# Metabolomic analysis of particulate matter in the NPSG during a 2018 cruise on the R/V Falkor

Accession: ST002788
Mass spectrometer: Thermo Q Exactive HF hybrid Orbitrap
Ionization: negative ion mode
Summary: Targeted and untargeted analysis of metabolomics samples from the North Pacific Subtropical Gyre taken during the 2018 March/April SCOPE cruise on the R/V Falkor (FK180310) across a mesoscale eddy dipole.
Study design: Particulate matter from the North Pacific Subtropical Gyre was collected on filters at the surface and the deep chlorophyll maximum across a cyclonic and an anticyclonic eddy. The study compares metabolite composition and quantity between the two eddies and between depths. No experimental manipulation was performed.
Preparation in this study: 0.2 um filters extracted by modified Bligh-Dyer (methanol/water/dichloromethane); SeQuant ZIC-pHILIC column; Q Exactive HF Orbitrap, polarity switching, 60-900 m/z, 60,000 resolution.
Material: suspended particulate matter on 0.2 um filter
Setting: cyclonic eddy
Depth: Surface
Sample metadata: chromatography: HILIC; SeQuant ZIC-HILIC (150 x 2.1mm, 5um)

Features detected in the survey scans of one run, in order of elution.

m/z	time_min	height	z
462.867	19.81	1.8e5	-
84.008	19.81	1.4e5	-
134.071	19.81	1.3e5	-
392.855	19.83	2.4e5	-
357.386	19.83	2.3e5	2
609.789	19.83	1.5e5	-
310.935	19.83	1.2e5	-
352.895	19.84	5.0e5	-
352.863	19.84	3.4e5	-
646.790	19.84	1.8e5	-
67.029	19.84	1.6e5	-
772.746	19.86	1.9e5	-
314.918	19.86	1.3e5	-
462.850	19.87	5.0e5	-
442.851	19.87	2.9e5	-
61.009	19.87	2.1e5	-
397.860	19.89	4.7e5	-
87.044	19.90	2.6e5	-
655.288	19.90	2.0e5	-
527.830	19.90	1.4e5	-
61.027	19.93	3.1e5	-
188.057	19.93	1.3e5	-
243.919	19.93	1.2e5	-
60.869	19.95	6.8e5	-
97.040	19.96	3.7e5	-
216.089	19.96	2.5e5	-
337.888	19.96	2.4e5	-
138.030	19.96	2.0e5	-
61.017	19.98	4.3e5	-
283.906	19.98	4.1e5	-
349.390	19.98	1.5e5	-
90.009	19.99	3.5e5	-
187.062	19.99	3.4e5	-
201.077	19.99	1.7e5	-
248.927	19.99	1.3e5	-
641.781	19.99	1.2e5	-
69.008	20.01	3.2e5	-
852.708	20.01	2.2e5	-
237.932	20.02	2.0e5	-
101.034	20.02	1.8e5	-
101.023	20.02	1.4e5	-
60.974	20.04	2.0e5	-
390.871	20.04	1.8e5	-
288.887	20.05	1.7e5	-
454.853	20.07	2.4e5	-
484.832	20.07	2.1e5	-
651.783	20.07	1.9e5	-
694.266	20.07	1.7e5	-
569.314	20.07	1.5e5	-
171.067	20.08	4.9e5	-
115.075	20.08	3.4e5	-
133.040	20.08	2.3e5	-
243.919	20.08	2.1e5	-
110.035	20.10	6.4e5	-
175.062	20.10	5.7e5	-
364.874	20.10	5.1e5	-
138.066	20.10	4.4e5	-
116.024	20.10	3.5e5	-
548.818	20.10	3.4e5	-
137.035	20.10	3.3e5	-
152.046	20.10	3.2e5	-
897.705	20.10	2.9e5	-
144.056	20.10	2.8e5	-
164.046	20.10	2.6e5	-
588.799	20.10	2.6e5	-
96.911	20.10	2.4e5	-
146.071	20.10	2.3e5	-
94.913	20.10	2.0e5	-
821.722	20.10	2.0e5	-
135.055	20.10	1.8e5	-
720.767	20.10	1.8e5	-
173.082	20.10	1.8e5	-
503.824	20.11	3.1e5	-
855.725	20.11	2.4e5	-
655.790	20.11	1.8e5	-
81.014	20.11	1.7e5	-
61.036	20.13	2.9e5	-
443.355	20.13	1.5e5	-
496.336	20.13	1.2e5	-
646.791	20.14	3.7e5	-
114.019	20.14	3.1e5	-
110.043	20.14	2.4e5	-
674.269	20.14	2.1e5	-
80.916	20.14	1.9e5	-
556.806	20.16	3.7e5	-
315.902	20.16	2.2e5	-
724.087	20.16	1.9e5	-
602.804	20.16	1.8e5	-
752.754	20.17	2.8e5	-
516.333	20.17	1.4e5	-
410.368	20.19	2.8e5	-
357.884	20.19	2.2e5	-
527.831	20.19	2.1e5	-
747.247	20.19	1.4e5	-
450.842	20.22	4.1e5	-
392.855	20.22	2.6e5	-
311.882	20.22	2.2e5	-
653.794	20.22	2.1e5	-
462.868	20.22	1.9e5	-
125.035	20.23	5.3e5	-
